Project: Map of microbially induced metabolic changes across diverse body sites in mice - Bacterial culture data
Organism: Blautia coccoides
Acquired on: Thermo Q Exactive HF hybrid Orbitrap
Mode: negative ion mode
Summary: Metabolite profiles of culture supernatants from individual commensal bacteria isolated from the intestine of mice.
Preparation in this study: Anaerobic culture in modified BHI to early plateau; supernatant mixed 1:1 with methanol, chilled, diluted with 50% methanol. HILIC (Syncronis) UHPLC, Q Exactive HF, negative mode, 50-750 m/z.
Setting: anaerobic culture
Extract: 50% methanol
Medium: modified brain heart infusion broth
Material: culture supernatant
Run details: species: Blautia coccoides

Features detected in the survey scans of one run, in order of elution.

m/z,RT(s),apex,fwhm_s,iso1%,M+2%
100.933,386,1.3e4,6,-,-
542.244,386,1.3e4,5,-,-
564.226,386,1.1e4,4,-,-
266.931,387,7.2e4,23,-,-
402.905,387,5.9e4,22,-,-
112.975,387,3.5e4,3,-,-
181.018,387,1.8e4,12,-,-
680.843,387,1.1e4,5,-,-
251.802,387,1.0e4,22,-,-
478.850,388,4.6e4,26,15,-
112.978,388,3.2e4,4,-,-
301.195,388,1.2e4,9,-,-
112.993,388,3.9e4,3,-,-
112.995,388,2.8e4,9,-,-
550.038,388,1.6e4,11,-,-
306.156,389,2.3e4,4,-,-
248.887,389,1.6e4,11,-,-
352.161,389,1.6e4,3,-,-
391.207,389,1.3e4,8,-,-
427.181,389,1.2e4,6,-,-
316.842,389,1.0e4,13,-,-
94.980,390,4.5e4,4,-,-
500.842,390,3.4e4,15,-,-
486.866,390,2.8e4,21,-,-
112.975,390,2.4e4,4,-,-
371.931,390,1.3e4,9,-,-
102.948,390,9.5e4,7,-,-
123.911,390,3.4e4,11,-,-
494.824,390,1.1e4,16,-,-
342.129,390,1.0e4,4,-,-
365.056,391,5.0e4,6,17,-
614.824,391,3.3e4,23,-,-
432.855,391,2.2e4,13,-,-
501.030,391,1.8e4,7,-,-
449.017,391,1.5e4,4,-,-
162.968,391,1.2e4,6,-,-
569.017,391,1.1e4,6,-,-
381.030,391,1.1e4,5,-,-
300.191,391,6.2e4,9,-,-
112.977,391,3.3e4,5,-,-
433.043,391,2.9e4,6,-,-
368.178,391,2.8e4,9,-,-
350.892,391,2.8e4,14,-,-
185.056,391,1.9e4,6,-,-
319.051,391,1.7e4,3,-,-
400.086,391,1.4e4,14,-,-
313.043,391,1.3e4,4,-,-
98.906,391,1.3e4,14,-,-
234.831,391,1.2e4,9,-,-
630.798,391,1.2e4,13,-,-
130.963,391,1.2e4,13,-,-
190.842,391,1.1e4,11,-,-
626.336,391,1.1e4,8,-,-
466.077,392,6.4e4,27,15,-
331.107,392,4.7e4,10,-,-
352.085,392,2.6e4,32,-,-
334.924,392,2.4e4,21,-,-
198.944,392,1.9e4,23,-,-
417.885,392,1.3e4,16,-,-
308.959,392,1.0e4,11,-,-
112.993,393,2.3e4,3,-,-
556.046,393,2.0e4,23,-,-
265.936,393,3.7e4,23,-,-
355.161,393,3.0e4,3,-,-
418.879,393,2.8e4,21,-,-
534.065,393,2.6e4,23,-,-
112.977,393,2.3e4,4,-,-
625.333,393,1.9e4,11,-,-
157.869,393,1.8e4,13,-,-
282.905,393,1.5e4,12,-,-
408.867,393,1.0e4,12,-,-
280.907,394,1.0e5,15,-,-
121.913,394,8.3e4,14,-,-
636.817,394,3.0e4,14,-,-
704.804,394,2.7e4,14,-,-
482.051,394,2.6e4,13,-,-
112.992,394,2.5e4,18,-,-
364.868,394,1.7e4,13,-,-
274.888,394,1.6e4,6,-,-
195.113,394,1.3e4,4,-,-
426.836,394,1.3e4,12,-,-
618.026,394,1.2e4,9,-,-
165.902,394,1.2e4,11,-,-
562.811,394,1.1e4,12,-,-
568.829,395,3.5e4,18,-,-
112.993,395,3.0e4,5,-,-
112.978,395,2.4e4,5,-,-
314.182,395,1.3e4,5,-,-
130.957,395,9.4e4,33,-,-
112.963,395,3.6e4,2,-,-
256.093,395,2.4e4,5,-,-
213.123,396,7.8e4,6,12,-
268.177,396,2.5e4,6,-,-
129.962,396,2.5e4,15,-,-
112.974,396,2.2e4,3,-,-
542.244,396,1.2e4,4,-,-
465.231,396,1.0e4,4,-,-
281.110,396,2.9e4,5,-,-
112.995,396,2.1e4,5,-,-
181.018,396,1.3e4,5,-,-
212.920,396,1.2e4,11,-,-
349.098,396,1.1e4,4,-,-
414.064,397,2.9e4,10,-,-
159.869,398,8.2e4,13,-,-
458.866,398,3.5e4,8,-,-
112.977,398,2.5e4,3,-,-
329.110,398,1.4e4,3,-,-
390.879,398,5.6e4,4,-,-
442.892,398,5.2e4,20,-,-
316.873,398,3.8e4,3,-,-
226.801,398,3.8e4,13,-,-
324.888,398,3.7e4,4,-,-
256.901,398,2.8e4,2,-,-
384.860,398,2.4e4,2,-,-
338.865,398,2.2e4,2,-,-
330.202,398,1.8e4,5,-,-
226.799,398,1.7e4,13,-,-
250.883,398,1.4e4,3,-,-
136.909,399,8.5e4,18,-,-
292.805,399,8.2e4,14,-,-
183.847,399,7.2e4,2,-,-
120.927,399,7.2e4,17,-,-
182.896,399,7.0e4,7,-,-
234.847,399,7.0e4,13,-,-
92.945,399,6.4e4,2,-,-
94.907,399,5.2e4,2,-,-
112.963,399,4.8e4,4,-,-
94.942,399,4.0e4,2,-,-
138.906,399,3.0e4,19,-,-
104.961,399,2.4e4,17,-,-
402.777,399,1.5e4,3,-,-
462.732,399,1.4e4,2,-,-
125.873,400,8.3e4,8,-,-
92.911,400,7.8e4,2,-,-
221.841,400,4.4e4,3,-,-
261.123,400,4.2e4,6,-,-
362.700,400,2.9e4,8,-,-
183.834,400,2.5e4,5,-,-
265.850,400,2.3e4,3,-,-
105.957,400,1.7e4,17,-,-
202.801,400,1.4e4,7,-,-
100.933,400,1.2e4,3,-,-
446.669,400,6.5e4,10,-,-
416.664,400,5.4e4,7,-,-
242.789,400,2.6e4,10,-,-
161.849,400,2.4e4,8,-,-
596.531,400,2.2e4,10,-,-
498.636,400,2.1e4,9,-,-
321.074,400,2.1e4,11,-,-
338.710,400,2.0e4,5,-,-
439.985,400,1.7e4,12,-,-
453.693,400,1.5e4,3,-,-
638.515,400,1.5e4,9,-,-
199.856,400,1.3e4,5,-,-
220.852,400,1.2e4,3,-,-
524.595,400,1.1e4,8,-,-
458.649,401,1.0e5,10,-,-
442.675,401,1.0e5,9,-,-
346.726,401,9.6e4,7,-,-
518.604,401,9.6e4,10,-,-
298.750,401,9.2e4,7,-,-
358.706,401,8.0e4,7,-,-
214.835,401,7.7e4,9,-,-
388.710,401,7.4e4,10,-,-
404.684,401,7.3e4,9,-,-
382.719,401,7.1e4,10,-,-
380.030,401,6.7e4,10,-,-
516.607,401,6.6e4,10,-,-
110.899,401,6.5e4,9,-,-
360.703,401,6.4e4,7,-,-
576.563,401,6.3e4,8,-,-
500.633,401,5.3e4,9,-,-
476.620,401,5.1e4,8,-,-
474.622,401,5.0e4,7,-,-
592.536,401,4.2e4,8,-,-
536.575,401,4.2e4,7,-,-
356.709,401,4.1e4,7,-,-
522.598,401,3.8e4,8,-,-
532.581,401,3.7e4,8,-,-
166.834,401,3.6e4,7,-,-
562.586,401,3.6e4,9,-,-
391.137,401,3.5e4,4,-,-
456.652,401,3.4e4,8,-,-
166.836,401,3.2e4,7,-,-
448.666,401,3.0e4,9,-,-
580.557,401,3.0e4,7,-,-
406.681,401,2.9e4,9,-,-
355.161,401,2.8e4,5,-,-
414.667,401,2.8e4,8,-,-
514.610,401,2.7e4,8,-,-
290.765,401,2.3e4,8,-,-
218.800,401,2.2e4,7,-,-
230.809,401,2.1e4,10,-,-
553.905,401,2.1e4,9,-,-
286.139,401,2.0e4,10,-,-
211.873,401,1.8e4,5,-,-
478.148,401,1.8e4,3,-,-
608.510,401,1.8e4,7,-,-
310.776,401,1.8e4,10,-,-
550.552,401,1.7e4,5,-,-
455.690,401,1.7e4,3,-,-
453.962,401,1.7e4,8,-,-
513.648,401,1.4e4,6,-,-
222.794,401,1.4e4,8,-,-
432.638,401,1.4e4,7,-,-
263.844,401,1.3e4,4,-,-
162.852,401,1.3e4,5,-,-
511.651,401,1.3e4,3,-,-
376.677,401,1.3e4,7,-,-
548.555,401,1.3e4,3,-,-
495.678,401,1.2e4,3,-,-
160.855,401,1.2e4,5,-,-
434.761,401,1.2e4,2,-,-
316.721,401,1.1e4,6,-,-
444.672,401,9.9e4,10,-,-
502.630,401,7.7e4,10,-,-
462.643,401,7.6e4,8,-,-
170.854,401,7.2e4,8,-,-
520.601,401,7.1e4,9,-,-
398.693,401,6.5e4,8,-,-
418.661,401,5.7e4,8,-,-
274.791,401,5.2e4,9,-,-
435.991,401,5.1e4,10,-,-
534.578,401,3.8e4,9,-,-
464.640,401,3.8e4,7,-,-
332.749,401,3.4e4,8,-,-
390.708,401,3.3e4,8,-,-
184.831,401,2.7e4,6,-,-
220.797,401,2.7e4,7,-,-
348.723,401,2.5e4,6,-,-
472.625,401,2.4e4,6,-,-
590.539,401,2.4e4,9,-,-
530.584,401,2.0e4,7,-,-
652.492,401,2.0e4,8,-,-
634.521,401,2.0e4,8,-,-
490.597,401,1.9e4,7,-,-
205.886,401,1.8e4,2,-,-
497.675,401,1.7e4,5,-,-
439.716,401,1.7e4,4,-,-
434.635,401,1.7e4,5,-,-
374.679,401,1.6e4,5,-,-
480.614,401,1.5e4,8,-,-
308.779,401,1.4e4,10,-,-
437.719,401,1.4e4,4,-,-
203.889,401,1.3e4,2,-,-
382.027,401,1.3e4,12,-,-
515.645,401,1.1e4,4,-,-
566.579,401,1.1e4,4,-,-
566.652,401,1.0e4,4,-,-
136.861,402,5.0e4,7,-,-
203.798,402,3.9e4,6,-,-
440.678,402,3.3e4,9,-,-
594.534,402,3.2e4,8,-,-
420.658,402,3.1e4,8,-,-
119.946,402,2.8e4,8,-,-
164.875,402,2.8e4,8,-,-
506.624,402,2.4e4,8,-,-
182.834,402,2.4e4,6,-,-
240.792,402,2.4e4,8,-,-
180.859,402,2.1e4,7,-,-
178.858,402,1.7e4,4,-,-
650.495,402,1.7e4,8,-,-
582.554,402,1.5e4,7,-,-
197.756,402,1.5e4,3,-,-
492.593,402,1.5e4,5,-,-
422.655,402,1.5e4,5,-,-
632.524,402,1.3e4,8,-,-
213.870,402,1.3e4,8,-,-
170.855,402,1.2e4,8,-,-
694.476,402,1.1e4,5,-,-
378.033,403,9.8e4,11,11,-
302.744,403,8.7e4,8,-,-
504.627,403,7.4e4,8,-,-
578.560,403,6.4e4,8,-,-
112.897,403,5.1e4,10,-,-
221.902,403,4.6e4,10,-,-
478.617,403,4.4e4,7,-,-
82.972,403,4.3e4,10,-,-
437.988,403,4.3e4,12,-,-
495.947,403,3.4e4,9,-,-
304.741,403,3.0e4,6,-,-
558.591,403,2.9e4,9,-,-
451.965,403,2.3e4,5,-,-
493.950,403,2.2e4,10,-,-
538.572,403,2.2e4,7,-,-
394.007,403,2.1e4,10,-,-
497.944,403,1.7e4,10,-,-
618.547,403,1.7e4,5,-,-
213.888,403,1.6e4,4,-,-
244.786,403,1.5e4,5,-,-
555.902,403,1.5e4,9,-,-
177.859,403,1.5e4,8,-,-
159.844,403,1.5e4,4,-,-
569.879,403,1.3e4,4,-,-
611.863,403,1.3e4,5,-,-
598.527,403,1.1e4,5,-,-
257.113,403,1.0e4,9,-,-
80.975,403,9.3e4,11,-,-
156.877,403,4.8e4,10,-,-
164.796,403,2.3e4,6,-,-
511.920,403,1.7e4,6,-,-
176.889,403,1.4e4,11,-,-
436.632,403,1.3e4,5,-,-
572.568,403,1.3e4,5,-,-
560.589,404,4.5e4,9,-,-
574.565,404,4.4e4,9,-,-
429.197,404,3.5e4,4,-,-
350.764,404,3.1e4,13,-,-
200.047,404,2.8e4,4,-,-
521.184,404,2.5e4,4,-,-
117.019,404,2.4e4,15,-,-
636.518,404,2.1e4,9,-,-
328.113,404,1.7e4,3,-,-
92.934,404,1.5e4,12,-,-
494.591,404,1.3e4,5,-,-
222.029,404,8.0e4,6,11,40
162.877,404,6.0e4,3,-,-
289.943,404,5.6e4,6,-,-
236.844,404,4.8e4,14,-,-
300.045,404,4.1e4,7,-,-
299.972,404,2.9e4,5,-,-
290.016,404,2.3e4,5,-,-
564.583,404,1.9e4,9,-,-
248.032,404,1.7e4,7,-,-
408.722,404,1.6e4,13,-,-
472.671,404,1.4e4,9,-,-
174.860,404,1.4e4,6,-,-
279.988,404,1.4e4,3,-,-
177.912,404,1.2e4,7,-,-
486.648,404,1.0e4,9,-,-
347.975,404,1.0e4,3,-,-
291.940,405,4.2e4,5,-,-
326.909,405,2.1e4,4,-,-
217.864,405,2.1e4,7,-,-
147.044,405,1.8e4,6,-,-
310.001,405,1.7e4,7,-,-
419.155,405,1.6e4,2,-,-
223.899,405,1.3e4,10,-,-
222.100,405,1.3e4,4,-,-
94.907,406,5.6e4,7,-,-
414.713,406,1.3e4,9,-,-
279.108,406,9.4e4,4,16,-
92.911,406,8.5e4,4,-,-
222.867,406,7.1e4,15,-,-
92.944,406,6.9e4,4,-,-
183.847,406,4.6e4,5,-,-
215.867,406,2.6e4,10,-,-
102.937,406,2.5e4,7,-,-
204.042,406,2.4e4,6,-,-
185.844,406,2.2e4,5,-,-
341.145,406,2.1e4,4,-,-
377.122,406,1.9e4,3,-,-
358.003,406,1.7e4,6,-,-
368.734,406,1.4e4,12,-,-
446.020,406,1.3e4,10,-,-
257.149,406,1.3e4,4,-,-
324.912,406,1.3e4,4,-,-
298.941,406,1.1e4,14,-,-
94.931,406,1.0e4,9,-,-
338.784,407,6.5e4,12,-,-
300.119,407,6.1e4,4,-,-
352.761,407,4.7e4,12,-,-
84.009,407,3.7e4,11,-,-
396.742,407,3.6e4,13,64,-
296.799,407,3.6e4,14,-,-
354.758,407,3.0e4,13,-,-
410.719,407,2.8e4,13,-,-
452.704,407,2.7e4,9,-,-
282.822,407,2.4e4,14,-,-
454.701,407,2.3e4,11,-,-
633.323,407,2.1e4,9,-,-
392.748,407,1.9e4,9,-,-
470.674,407,1.9e4,13,-,-
336.095,407,1.8e4,3,-,-
456.698,407,1.6e4,9,-,-
92.935,407,1.5e4,6,-,-
528.633,407,1.2e4,7,-,-
165.018,407,1.1e4,7,-,-
478.706,407,1.1e4,8,-,-
484.651,407,1.0e4,4,-,-
426.693,407,1.0e4,7,-,-
294.802,407,8.9e4,14,-,-
334.790,407,6.0e4,13,-,-
201.124,407,5.8e4,6,-,-
394.745,407,3.1e4,11,-,-
489.270,407,2.9e4,7,-,-
336.168,407,2.5e4,10,-,-
412.716,407,2.4e4,13,-,-
340.781,407,1.9e4,13,-,-
525.246,407,1.7e4,5,-,-
398.739,407,1.6e4,11,-,-
450.706,407,1.5e4,8,-,-
356.755,407,1.5e4,12,-,-
495.203,407,1.3e4,6,-,-
393.189,407,1.3e4,3,-,-
130.874,407,1.3e4,10,-,-
290.927,407,1.2e4,3,-,-
330.202,408,7.2e4,6,-,-
366.178,408,3.6e4,6,-,-
468.677,408,1.8e4,10,-,-
